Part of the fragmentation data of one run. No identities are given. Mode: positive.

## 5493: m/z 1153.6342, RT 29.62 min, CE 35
Main peaks: 577.288 | Other peaks: 636.636

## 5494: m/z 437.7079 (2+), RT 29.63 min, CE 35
Main peaks: 240.026; 309.378; 407.254; 408.248; 422.106; 426.467; 428.671; 450.157; 606.451; 617.448; 618.475 | Other peaks: 251.093; 258.146; 429.448

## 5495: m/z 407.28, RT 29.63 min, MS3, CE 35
Main peaks: 260.183; 261.196; 278.182; 372.268; 389.223; 390.183 | Other peaks: 157.152; 232.112; 243.047; 337.048; 348.216; 371.152; 373.362

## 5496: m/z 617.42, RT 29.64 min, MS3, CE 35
Main peaks: 367.325; 390.381; 442.302; 470.316; 488.440; 530.323; 583.493; 599.392; 600.306 | Other peaks: 407.340; 452.589; 453.328; 520.347; 557.542

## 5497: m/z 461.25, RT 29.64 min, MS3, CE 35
Main peaks: 425.309; 443.346 | Other peaks: 362.121; 407.245; 433.211; 442.714

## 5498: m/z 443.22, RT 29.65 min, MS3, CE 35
Main peaks: 344.246; 407.249; 425.193; 426.308 | Other peaks: 272.857; 325.524; 342.329; 343.230; 397.112; 398.154; 408.265; 415.151

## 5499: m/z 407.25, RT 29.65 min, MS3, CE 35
Main peaks: 243.168; 260.196; 278.148; 372.173; 389.228; 390.211 | Other peaks: 157.089; 261.203; 371.383; 373.323; 391.123

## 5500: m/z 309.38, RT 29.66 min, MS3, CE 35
Main peaks: 183.050; 184.099; 244.683; 251.200; 300.178 | Other peaks: 210.973; 227.260; 233.112; 245.338; 246.120; 270.610

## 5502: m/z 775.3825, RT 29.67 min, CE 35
Main peaks: 541.279; 559.340 | Other peaks: 490.301; 523.303; 531.382; 561.226; 757.405

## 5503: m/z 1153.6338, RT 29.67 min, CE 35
Main peaks: 482.117; 838.889; 887.639

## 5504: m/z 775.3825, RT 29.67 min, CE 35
Main peaks: 541.293; 542.293; 559.316; 560.311 | Other peaks: 490.218; 523.301; 524.334; 531.393; 561.314; 757.386

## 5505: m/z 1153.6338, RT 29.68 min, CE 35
Main peaks: 513.940; 577.264 | Other peaks: 541.575; 630.602; 799.128

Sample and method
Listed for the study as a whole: food metagenome, blank sample
Acquired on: LTQ-FT (Thermo Fisher Scientific)
Run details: organism: food metagenome; food: Yogurt
Study: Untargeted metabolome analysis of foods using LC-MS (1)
